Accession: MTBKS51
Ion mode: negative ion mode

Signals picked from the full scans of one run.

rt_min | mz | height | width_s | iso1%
5.48 | 133.014 | 1.5e1 | 5 | -
5.48 | 873.317 | 5.1e0 | 2 | -
5.49 | 112.981 | 8.5e0 | 10 | -
5.49 | 100.924 | 6.1e0 | 5 | -
5.50 | 134.985 | 1.1e1 | 6 | -
5.50 | 519.304 | 8.5e0 | 3 | -
5.51 | 501.160 | 9.1e0 | 3 | -
5.51 | 701.053 | 6.1e0 | 2 | -
5.51 | 183.012 | 1.7e1 | 6 | -
5.51 | 469.147 | 8.1e0 | 4 | -
5.51 | 262.849 | 6.1e0 | 2 | -
5.51 | 959.328 | 5.1e0 | 5 | -
5.52 | 127.875 | 9.6e0 | 4 | -
5.53 | 535.298 | 3.3e1 | 5 | 30
5.53 | 791.240 | 6.1e0 | 5 | -
5.54 | 690.066 | 1.3e1 | 4 | -
5.54 | 708.069 | 6.1e0 | 4 | -
5.54 | 577.305 | 4.1e0 | 3 | -
5.55 | 206.967 | 2.0e1 | 10 | -
5.55 | 134.990 | 1.1e1 | 6 | -
5.55 | 739.166 | 4.1e0 | 9 | -
5.56 | 757.217 | 2.0e1 | 7 | -
5.56 | 730.056 | 1.5e1 | 5 | -
5.57 | 127.871 | 8.1e0 | 5 | -
5.57 | 160.839 | 6.1e0 | 3 | -
5.58 | 478.082 | 2.5e1 | 2 | -
5.59 | 223.057 | 1.9e1 | 3 | -
5.59 | 100.928 | 7.1e0 | 7 | -
5.59 | 445.101 | 3.0e0 | 2 | -
5.60 | 133.009 | 1.0e1 | 12 | -
5.60 | 758.221 | 8.1e0 | 6 | -
5.60 | 873.294 | 4.9e0 | 4 | -
5.61 | 146.936 | 1.4e1 | 3 | -
5.61 | 480.075 | 5.7e0 | 6 | -
5.62 | 490.084 | 8.1e0 | 4 | -
5.63 | 183.011 | 1.7e1 | 5 | -
5.63 | 678.128 | 1.6e1 | 3 | 43
5.63 | 103.920 | 1.2e1 | 5 | -
5.63 | 150.913 | 5.1e0 | 4 | -
5.63 | 136.908 | 4.1e0 | 5 | -
5.64 | 462.084 | 1.4e1 | 4 | -
5.64 | 577.320 | 8.3e0 | 4 | -
5.65 | 114.936 | 5.1e0 | 3 | -
5.66 | 125.863 | 6.1e0 | 5 | -
5.67 | 388.165 | 9.1e0 | 5 | -
5.67 | 840.305 | 4.1e0 | 6 | -
5.67 | 190.922 | 7.5e0 | 13 | -
5.67 | 161.897 | 4.1e0 | 5 | -
5.68 | 128.924 | 5.1e0 | 6 | -
5.69 | 162.977 | 1.0e1 | 6 | -
5.70 | 117.929 | 1.1e1 | 6 | -
5.70 | 145.926 | 7.1e0 | 4 | -
5.71 | 206.976 | 1.7e1 | 6 | -
5.71 | 478.080 | 1.1e1 | 3 | -
5.71 | 775.294 | 1.0e1 | 7 | -
5.71 | 114.930 | 4.1e0 | 2 | -
5.72 | 523.325 | 1.8e1 | 5 | -
5.72 | 179.107 | 7.6e0 | 4 | -
5.72 | 134.867 | 5.7e0 | 4 | -
5.73 | 102.948 | 2.3e1 | 20 | -
5.73 | 691.083 | 1.8e1 | 3 | -
5.73 | 546.108 | 1.3e1 | 4 | -
5.73 | 522.322 | 1.3e1 | 3 | -
5.73 | 690.081 | 9.1e0 | 4 | -
5.73 | 133.010 | 8.1e0 | 3 | -
5.74 | 737.082 | 1.1e1 | 4 | -
5.74 | 577.141 | 7.1e0 | 3 | -
5.74 | 719.266 | 4.1e0 | 4 | -
5.75 | 604.275 | 1.0e1 | 5 | -
5.75 | 852.317 | 5.1e0 | 3 | -
5.76 | 736.069 | 2.3e1 | 6 | -
5.76 | 162.982 | 1.0e1 | 3 | -
5.76 | 767.370 | 9.1e0 | 3 | -
5.76 | 734.100 | 5.1e0 | 4 | -
5.76 | 180.890 | 4.1e0 | 4 | -
5.77 | 823.281 | 1.3e1 | 7 | -
5.77 | 809.410 | 5.1e0 | 6 | -
5.77 | 101.024 | 5.1e0 | 4 | -
5.78 | 427.145 | 2.0e1 | 6 | -
5.78 | 160.840 | 6.1e0 | 4 | -
5.78 | 620.336 | 5.1e0 | 6 | -
5.78 | 789.293 | 1.1e1 | 4 | -
5.80 | 115.919 | 1.8e1 | 7 | -
5.80 | 223.062 | 1.6e1 | 5 | -
5.80 | 100.932 | 7.1e0 | 6 | -
5.81 | 134.893 | 7.1e0 | 5 | -
5.81 | 133.013 | 7.1e0 | 3 | -
5.81 | 561.323 | 5.1e0 | 5 | -
5.82 | 183.008 | 1.8e1 | 4 | -
5.82 | 764.300 | 1.5e1 | 6 | -
5.82 | 117.923 | 9.1e0 | 7 | -
5.82 | 733.259 | 3.0e0 | 4 | -
5.83 | 783.355 | 4.1e0 | 4 | -
5.83 | 523.336 | 2.0e1 | 6 | -
5.83 | 134.889 | 6.6e0 | 4 | -
5.84 | 102.945 | 2.7e1 | 9 | -
5.85 | 521.318 | 3.3e1 | 8 | -
5.85 | 122.894 | 5.1e0 | 6 | -
5.86 | 146.933 | 1.5e1 | 3 | -
5.86 | 665.320 | 6.1e0 | 3 | -
5.86 | 101.939 | 6.1e0 | 5 | -
5.87 | 206.967 | 2.7e1 | 3 | -
5.87 | 100.930 | 1.1e1 | 6 | -
5.87 | 777.268 | 7.1e0 | 3 | -
5.88 | 465.100 | 3.0e1 | 6 | -
5.88 | 427.144 | 2.6e1 | 6 | -
5.88 | 115.916 | 2.1e1 | 2 | -
5.88 | 179.100 | 1.3e1 | 7 | -
5.88 | 123.896 | 3.0e0 | 4 | -
5.89 | 521.331 | 3.6e1 | 8 | -
5.89 | 491.107 | 1.2e1 | 5 | -
5.91 | 661.282 | 7.1e0 | 7 | -
5.92 | 162.983 | 1.1e1 | 6 | -
5.92 | 127.871 | 1.0e1 | 3 | -
5.93 | 162.976 | 8.1e0 | 4 | -
5.93 | 133.011 | 8.1e0 | 4 | -
5.94 | 521.317 | 4.1e1 | 7 | -
5.94 | 115.919 | 1.2e1 | 3 | -
5.94 | 620.296 | 6.1e0 | 3 | -
5.94 | 466.190 | 7.8e0 | 4 | -
5.94 | 100.922 | 6.5e0 | 5 | -
5.94 | 575.245 | 6.0e0 | 4 | -
5.95 | 173.869 | 1.1e1 | 7 | -
5.96 | 146.935 | 1.3e1 | 3 | -
5.96 | 145.931 | 8.7e0 | 6 | -
5.98 | 591.157 | 4.1e1 | 7 | -
5.98 | 1007.130 | 3.8e1 | 6 | -
5.98 | 617.258 | 2.9e1 | 5 | -
5.99 | 1009.117 | 2.9e1 | 6 | -
5.99 | 976.200 | 2.1e1 | 6 | -
5.99 | 226.878 | 1.8e1 | 5 | -
5.99 | 581.020 | 6.1e0 | 6 | -
5.99 | 632.985 | 5.0e0 | 5 | -
6.00 | 998.268 | 3.6e1 | 5 | -
6.00 | 518.064 | 3.2e1 | 4 | -
6.00 | 573.024 | 2.7e1 | 7 | -
6.00 | 248.838 | 1.6e1 | 5 | -
6.00 | 1000.249 | 1.6e1 | 3 | -
6.00 | 611.963 | 1.6e1 | 6 | -
6.00 | 589.015 | 5.1e0 | 5 | -
6.00 | 532.022 | 3.6e1 | 6 | -
6.00 | 969.194 | 3.4e1 | 4 | -
6.00 | 991.165 | 2.8e1 | 5 | -
6.00 | 571.028 | 2.5e1 | 4 | -
6.00 | 592.016 | 2.2e1 | 6 | -
6.00 | 336.027 | 1.7e1 | 4 | -
6.01 | 969.212 | 3.7e1 | 6 | 49
6.01 | 677.125 | 1.9e1 | 5 | -
6.01 | 1024.118 | 1.7e1 | 5 | -
6.01 | 1004.129 | 9.2e0 | 4 | -
6.01 | 627.000 | 9.1e0 | 5 | -
6.02 | 1022.100 | 2.8e1 | 6 | -
6.02 | 487.118 | 2.4e1 | 3 | -
6.02 | 1010.110 | 1.1e1 | 3 | -
6.03 | 371.108 | 3.6e1 | 7 | -
6.03 | 564.993 | 2.1e1 | 5 | -
6.03 | 580.034 | 1.2e1 | 3 | -
6.04 | 183.012 | 1.7e1 | 8 | -
6.05 | 115.919 | 2.0e1 | 5 | -
6.05 | 533.007 | 1.1e1 | 3 | -
6.05 | 448.081 | 1.0e1 | 5 | -
6.05 | 476.874 | 8.1e0 | 3 | -
6.05 | 114.932 | 7.7e0 | 6 | -
6.06 | 431.109 | 1.0e1 | 6 | -
6.06 | 777.277 | 9.1e0 | 5 | -
6.07 | 487.125 | 2.5e1 | 3 | -
6.07 | 100.933 | 1.2e1 | 5 | -
6.09 | 643.969 | 4.1e0 | 4 | -
6.10 | 118.989 | 9.1e0 | 9 | -
6.11 | 217.854 | 5.1e0 | 2 | -
6.11 | 162.980 | 1.3e1 | 3 | -
6.11 | 134.894 | 5.1e0 | 8 | -
6.11 | 178.837 | 5.1e0 | 4 | -
6.14 | 519.301 | 4.0e1 | 5 | -
6.14 | 115.919 | 1.5e1 | 4 | -
6.14 | 117.924 | 9.1e0 | 3 | -
6.15 | 225.111 | 2.4e1 | 5 | -
6.15 | 115.916 | 1.4e1 | 5 | -
6.15 | 501.274 | 7.1e0 | 4 | -
6.19 | 101.936 | 7.2e0 | 2 | -
6.20 | 677.132 | 2.0e1 | 3 | -
6.20 | 117.928 | 1.1e1 | 4 | -
6.20 | 551.173 | 9.1e0 | 4 | -
6.20 | 853.351 | 5.1e0 | 3 | -
6.21 | 100.927 | 1.4e1 | 6 | -
6.22 | 805.314 | 4.1e0 | 4 | -
6.23 | 561.309 | 1.0e1 | 5 | -
6.23 | 501.293 | 7.1e0 | 4 | -
6.24 | 146.933 | 1.4e1 | 9 | -
6.24 | 217.851 | 4.1e0 | 6 | -
6.25 | 429.802 | 3.0e0 | 4 | -
6.26 | 173.866 | 9.1e0 | 5 | -
6.26 | 607.340 | 8.1e0 | 7 | -
6.27 | 127.868 | 1.6e1 | 6 | -
6.27 | 125.924 | 6.1e0 | 7 | -
6.27 | 134.986 | 1.5e1 | 6 | -
6.27 | 160.838 | 4.1e0 | 5 | -
6.28 | 492.101 | 3.5e1 | 4 | -
6.29 | 183.012 | 1.1e1 | 3 | -
6.29 | 117.924 | 1.0e1 | 6 | -
